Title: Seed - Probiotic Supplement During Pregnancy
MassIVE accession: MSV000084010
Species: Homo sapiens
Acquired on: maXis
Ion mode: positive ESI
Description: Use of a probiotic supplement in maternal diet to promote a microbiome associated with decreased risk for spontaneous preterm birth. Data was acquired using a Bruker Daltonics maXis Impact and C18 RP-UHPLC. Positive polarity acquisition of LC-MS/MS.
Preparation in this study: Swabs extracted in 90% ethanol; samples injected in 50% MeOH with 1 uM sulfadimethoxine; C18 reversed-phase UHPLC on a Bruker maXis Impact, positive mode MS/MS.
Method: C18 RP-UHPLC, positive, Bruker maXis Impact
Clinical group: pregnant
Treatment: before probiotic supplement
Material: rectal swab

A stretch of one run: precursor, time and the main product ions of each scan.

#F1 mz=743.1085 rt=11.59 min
(90.9739,5.8)
(200.9507,5.6)
(226.9497,15.5)
(337.1034,4.6)
(686.7990,72.6)
(687.1357,100.0)
(687.4686,60.1)
(687.7993,25.5)
(688.1328,9.8)
(688.4728,5.8)

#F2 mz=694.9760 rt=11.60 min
(158.9623,25.2)
(216.9201,21.1)
(226.9487,61.6)
(680.8083,16.5)
(691.4573,79.2)
(691.7971,100.0)
(692.1235,49.4)
(692.4591,26.4)
(692.7962,37.1)
(694.9774,44.8)

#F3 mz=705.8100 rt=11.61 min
(158.9613,5.8)
(200.9481,2.7)
(226.9526,5.7)
(365.1331,6.0)
(686.8016,97.4)
(687.1380,100.0)
(687.4697,54.3)
(687.8053,24.5)
(688.1461,5.0)
(705.8102,66.9)

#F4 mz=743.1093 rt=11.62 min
(129.9840,6.0)
(158.9602,5.6)
(200.9646,4.9)
(226.9504,6.7)
(686.8051,71.8)
(687.1365,100.0)
(687.4694,46.6)
(687.8047,29.3)
(688.1443,6.8)
(706.5084,4.2)

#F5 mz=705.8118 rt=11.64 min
(158.9604,2.6)
(226.9496,11.9)
(365.1350,14.5)
(686.8021,100.0)
(687.1376,94.7)
(687.4718,56.3)
(687.8082,26.6)
(688.1408,9.5)
(688.4780,3.2)
(705.8116,95.0)

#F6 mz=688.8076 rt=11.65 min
(686.8022,83.2)
(687.1361,100.0)

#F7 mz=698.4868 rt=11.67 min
(226.9479,14.1)
(409.2649,5.1)
(437.2758,4.6)
(694.9714,5.2)
(695.2237,12.8)
(695.4752,12.2)
(695.7219,6.8)
(696.1335,93.8)
(696.4677,100.0)
(696.8025,68.0)

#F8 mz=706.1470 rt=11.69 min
(216.9226,1.6)
(226.9480,4.0)
(265.9608,2.1)
(365.1344,5.7)
(686.8017,27.6)
(687.1348,34.0)
(687.4703,16.1)
(687.8053,12.0)
(688.1346,3.1)
(706.1483,100.0)

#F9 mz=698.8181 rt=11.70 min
(158.9610,8.4)
(226.9496,9.5)
(337.1037,7.2)
(437.2817,7.3)
(695.2325,10.8)
(695.7275,14.2)
(696.1332,75.1)
(696.4670,100.0)
(696.7980,45.6)
(697.1397,24.9)

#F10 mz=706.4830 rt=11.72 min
(129.9856,1.7)
(158.9626,2.8)
(365.1346,5.2)
(467.3031,1.3)
(686.8008,20.1)
(687.1360,23.0)
(687.4693,15.2)
(687.8063,4.4)
(688.1348,2.0)
(706.4824,100.0)

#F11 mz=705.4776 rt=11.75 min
(158.9621,8.3)
(200.9503,2.7)
(226.9494,19.9)
(337.1025,3.3)
(365.1339,10.2)
(686.8042,28.3)
(687.1351,31.1)
(687.4724,18.3)
(687.8037,8.3)
(705.4784,100.0)

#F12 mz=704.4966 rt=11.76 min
(158.9630,19.8)
(226.9488,52.7)
(265.9596,15.1)
(365.1325,29.4)
(467.3075,10.2)
(496.3235,11.2)
(686.8039,100.0)
(687.1334,63.4)
(687.4714,36.2)

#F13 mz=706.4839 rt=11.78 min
(90.9738,0.5)
(158.9623,0.5)
(226.9491,1.2)
(265.9600,0.7)
(365.1343,2.1)
(686.8024,4.0)
(687.1311,3.4)
(687.4747,3.3)
(687.8018,1.8)
(706.4837,100.0)

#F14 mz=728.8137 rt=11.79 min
(226.9511,10.6)
(686.4378,6.8)
(687.1371,7.4)
(687.4561,9.8)
(705.8120,7.0)
(706.1508,71.9)
(706.4850,100.0)
(706.8170,61.0)
(707.1551,29.8)
(725.5013,9.3)

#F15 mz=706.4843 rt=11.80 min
(158.9603,0.6)
(226.9489,0.7)
(365.1349,1.1)
(686.8010,1.9)
(687.1378,1.9)
(687.4703,1.5)
(706.4836,100.0)

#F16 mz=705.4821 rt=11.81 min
(158.9597,8.3)
(226.9500,29.0)
(265.9557,7.0)
(337.1039,6.8)
(365.1348,27.6)
(366.1367,6.7)
(686.8008,25.5)
(687.1321,22.7)
(687.4700,18.5)
(705.4758,100.0)

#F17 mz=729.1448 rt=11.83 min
(226.9494,8.0)
(265.9591,4.7)
(685.4359,7.3)
(686.4391,5.1)
(706.1490,79.8)
(706.4851,100.0)
(706.8211,54.4)
(707.1523,27.9)
(707.4879,11.8)
(725.4946,4.7)

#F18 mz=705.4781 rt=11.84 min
(158.9617,15.5)
(226.9490,42.0)
(365.1329,38.8)
(380.2467,9.8)
(438.2817,11.2)
(467.8097,10.7)
(686.8076,21.2)
(687.1378,25.6)
(687.4760,18.8)
(705.4774,100.0)

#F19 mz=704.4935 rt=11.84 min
(80.9465,22.0)
(158.9634,39.3)
(226.9493,100.0)
(362.9212,29.5)
(365.1361,65.9)
(409.2629,31.4)
(438.2875,28.1)
(438.7921,22.8)
(467.3090,25.9)
(686.7985,44.3)

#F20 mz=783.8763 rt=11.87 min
(90.9747,1.8)
(158.9619,2.6)
(216.9214,1.3)
(226.9503,4.7)
(706.1442,1.4)
(706.4840,1.9)
(706.8164,2.6)
(781.1920,2.9)
(782.1969,2.5)
(783.8742,100.0)

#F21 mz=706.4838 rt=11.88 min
(365.1362,0.8)
(706.4842,100.0)

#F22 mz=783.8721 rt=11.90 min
(158.9607,1.2)
(226.9507,2.7)
(706.1486,1.8)
(706.4771,4.3)
(706.8262,4.6)
(707.1585,2.0)
(782.1901,1.9)
(783.8729,100.0)

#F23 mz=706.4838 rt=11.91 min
(365.1357,0.6)
(706.4829,100.0)

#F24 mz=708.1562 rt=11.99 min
(706.1487,80.8)
(706.4830,100.0)

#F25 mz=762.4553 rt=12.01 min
(158.9630,5.6)
(216.9196,8.5)
(226.9517,14.0)
(265.9585,4.7)
(706.1512,100.0)
(706.4849,97.0)
(706.8206,69.3)
(707.1513,29.4)
(707.4833,21.9)
(725.4968,4.5)

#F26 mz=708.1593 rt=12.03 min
(706.1486,82.0)
(706.4834,100.0)

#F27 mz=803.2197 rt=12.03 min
(90.9734,3.3)
(226.9494,17.6)
(706.1533,9.4)
(706.4811,6.8)
(706.8152,7.7)
(707.1497,8.7)
(783.8690,7.8)
(784.2133,4.3)
(803.2197,100.0)

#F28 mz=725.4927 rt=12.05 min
(216.9212,4.1)
(218.9176,3.7)
(226.9496,4.5)
(706.1483,100.0)
(706.4847,81.2)
(706.8165,42.7)
(707.1500,28.4)
(707.4866,6.2)
(723.9886,4.6)
(725.4929,87.9)

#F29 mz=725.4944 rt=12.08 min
(216.9190,7.6)
(226.9480,8.5)
(685.4372,3.2)
(706.1490,70.3)
(706.4822,84.7)
(706.8207,39.2)
(707.1522,23.5)
(707.4872,4.2)
(707.8307,2.7)
(725.4957,100.0)

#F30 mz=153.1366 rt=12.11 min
(96.0801,11.0)
(98.0808,4.9)
(111.0872,4.5)
(153.1366,100.0)

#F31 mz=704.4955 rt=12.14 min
(206.8901,24.3)
(216.9176,37.2)
(218.9179,24.6)
(226.9488,100.0)
(365.1325,57.7)
(438.2858,22.0)
(525.3434,23.5)
(563.3801,30.9)
(701.4545,28.1)
(701.7926,24.8)
